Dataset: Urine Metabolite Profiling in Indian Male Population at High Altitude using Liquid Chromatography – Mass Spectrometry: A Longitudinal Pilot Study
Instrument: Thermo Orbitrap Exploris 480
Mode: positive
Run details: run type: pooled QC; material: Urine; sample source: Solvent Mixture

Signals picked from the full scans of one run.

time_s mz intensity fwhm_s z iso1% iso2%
846 166.0977 6.3e6 5 1 8 -
846 111.5369 6.3e6 3 - - -
846 121.9663 6.1e6 4 - - -
846 169.9776 6.1e6 6 - - -
846 100.0289 6.0e6 3 - - -
846 111.5220 5.9e6 4 - - -
846 100.5265 5.4e6 3 - - -
846 144.9923 5.3e6 3 - - -
846 328.9159 4.0e6 3 - - -
846 186.0189 3.8e6 3 - - -
846 179.9858 3.5e6 4 - - -
846 123.9645 3.5e6 4 - - -
846 155.9857 3.4e6 5 - - -
846 131.5337 3.4e6 6 - - -
846 143.9970 3.0e6 3 - - -
846 116.9721 2.7e6 4 - - -
846 165.9912 2.7e6 5 - - -
846 178.9752 2.7e6 9 - - -
846 103.9557 2.7e6 4 - - -
846 180.9901 2.6e6 4 - - -
846 140.9619 2.6e6 3 - - -
846 143.9811 2.6e6 4 - - -
846 207.0179 2.5e6 5 - - -
846 285.8941 2.2e6 3 - - -
846 101.5088 2.2e6 3 - - -
846 181.9885 2.1e6 3 - - -
847 128.9510 9.9e6 5 - - -
847 172.9565 8.7e6 11 1 6 30
847 129.0660 7.3e6 7 - - -
847 131.9744 6.4e6 6 - - -
847 165.9831 6.2e6 4 - - -
847 111.9685 4.9e6 5 - - -
847 108.0151 4.7e6 6 - - -
847 158.9618 4.5e6 23 - - -
847 223.9887 3.3e6 4 - - -
847 186.9565 3.1e6 4 - - -
847 200.9727 2.3e6 5 - - -
847 131.9299 2.1e6 12 - - -
847 108.5127 2.0e6 8 - - -
848 180.0658 8.6e6 9 - - -
848 130.0500 5.6e6 14 - - -
848 129.0548 2.5e6 41 - - -
848 127.0391 2.4e6 59 - - -
848 115.0391 2.4e6 15 - - -
850 191.9624 3.6e6 18 - - -
853 125.0711 5.0e6 31 - - -
854 185.1287 4.4e6 95 - - -
855 152.0708 4.9e6 61 - - -
860 103.1312 3.5e6 98 - - -
876 180.0657 8.3e6 22 - - -
884 180.0657 9.3e6 6 - - -
884 130.0500 4.1e6 27 - - -
890 105.0336 7.5e6 48 - - -
893 180.0657 1.1e7 12 - - -
899 180.0658 1.0e7 7 - - -
904 211.1080 4.5e6 61 - - -
904 128.0456 3.7e6 48 - - -
911 180.0657 1.2e7 10 - - -
911 130.0500 5.0e6 48 - - -
911 128.0456 4.0e6 40 - - -
913 118.0864 3.5e6 12 - - -
924 118.0864 3.7e6 8 - - -
925 105.0336 8.6e6 20 - - -
929 105.0336 8.7e6 5 - - -
931 153.0661 4.1e6 27 - - -
934 105.0336 9.1e6 22 - - -
937 118.0864 3.8e6 14 - - -
941 118.0864 3.9e6 6 - - -
942 180.0657 1.2e7 31 - - -
943 185.1287 2.6e6 11 - - -
949 118.0864 4.0e6 5 - - -
949 103.1312 2.3e6 10 - - -
950 130.0500 5.0e6 12 - - -
955 118.0864 4.0e6 6 - - -
